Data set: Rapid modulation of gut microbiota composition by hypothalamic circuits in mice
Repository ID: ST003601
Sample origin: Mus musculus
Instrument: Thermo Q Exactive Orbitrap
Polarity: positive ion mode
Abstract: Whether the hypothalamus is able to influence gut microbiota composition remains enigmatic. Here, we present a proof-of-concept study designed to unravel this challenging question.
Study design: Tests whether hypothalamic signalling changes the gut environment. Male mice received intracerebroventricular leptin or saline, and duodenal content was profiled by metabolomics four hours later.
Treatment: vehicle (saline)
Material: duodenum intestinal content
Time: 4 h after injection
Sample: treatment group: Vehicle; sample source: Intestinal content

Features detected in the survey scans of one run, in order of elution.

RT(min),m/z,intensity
12.92,107.0603,5.6e4
12.92,81.0481,5.4e4
12.92,195.0876,4.2e4
12.97,659.3877,3.8e5
12.97,700.4600,2.8e5
12.97,252.1440,1.1e5
12.97,335.1558,8.4e4
12.97,162.0583,7.2e4
12.97,138.0550,4.2e4
13.02,133.0607,1.3e6
13.02,240.0954,3.1e5
13.02,350.7336,2.9e5
13.02,358.2081,2.9e5
13.08,235.0922,2.4e5
13.08,439.2660,2.3e5
13.08,655.3681,1.4e5
13.08,158.9219,5.7e4
13.13,142.9480,2.2e5
13.13,190.1437,1.2e5
13.13,319.1247,1.1e5
13.13,90.9766,1.0e5
13.13,183.9747,5.2e4
13.13,164.9301,4.7e4
13.13,547.3226,4.3e4
13.18,94.0621,1.1e6
13.18,114.0696,8.0e5
13.18,204.0978,7.0e5
13.18,90.0575,4.9e5
13.18,150.0761,3.5e5
13.18,138.1157,2.7e5
13.18,87.0441,2.0e5
13.18,90.0321,2.0e5
13.18,469.2765,1.8e5
13.18,430.3021,1.7e5
13.18,266.1595,1.5e5
13.18,110.0598,1.3e5
13.18,73.0761,1.3e5
13.18,128.1071,1.2e5
13.18,184.9855,1.2e5
13.18,101.0597,1.1e5
13.18,107.9669,1.0e5
13.18,119.0833,1.0e5
13.18,172.1330,9.1e4
13.18,130.1087,8.7e4
13.18,131.1203,8.4e4
13.18,142.1168,8.0e4
13.18,156.1383,7.9e4
13.18,186.0873,7.4e4
13.18,143.1179,7.3e4
13.18,80.0369,6.9e4
13.18,196.0968,6.3e4
13.18,175.1105,6.3e4
13.18,81.0336,5.9e4
13.18,224.1129,5.5e4
13.18,122.0599,4.9e4
13.18,156.1018,4.8e4
13.18,256.1752,4.7e4
13.18,228.1957,4.7e4
13.18,158.0963,4.4e4
13.24,248.1238,1.0e6
13.24,122.0964,9.5e5
13.24,138.0913,8.9e5
13.24,121.0648,5.7e5
13.24,88.1121,3.4e5
13.24,373.2807,3.2e5
13.24,114.0717,3.1e5
13.24,61.0287,3.0e5
13.24,401.2867,2.7e5
13.24,132.0978,1.9e5
13.24,368.2290,1.5e5
13.24,146.1175,1.4e5
13.24,75.0571,1.4e5
13.24,180.1019,1.2e5
13.24,141.0659,1.1e5
13.24,151.0964,1.0e5
13.24,142.0861,9.8e4
13.24,124.0758,9.1e4
13.24,149.0743,8.5e4
13.24,118.0817,8.5e4
13.24,103.0543,8.2e4
13.24,245.1857,7.8e4
13.24,136.0426,7.1e4
13.24,152.1071,7.0e4
13.24,182.0303,6.0e4
13.24,400.2949,5.9e4
13.24,380.3265,5.8e4
13.24,209.9459,5.6e4
13.24,634.5394,5.6e4
13.24,171.1128,5.3e4
13.24,167.0128,3.6e4
13.29,79.9897,1.2e6
13.29,227.1250,1.2e6
13.29,114.0702,7.7e5
13.29,144.0655,2.1e5
13.29,375.2234,1.7e5
13.29,157.0607,1.4e5
13.29,110.0709,8.8e4
13.29,170.0811,8.6e4
13.29,146.1653,7.1e4
13.29,147.1154,4.0e4
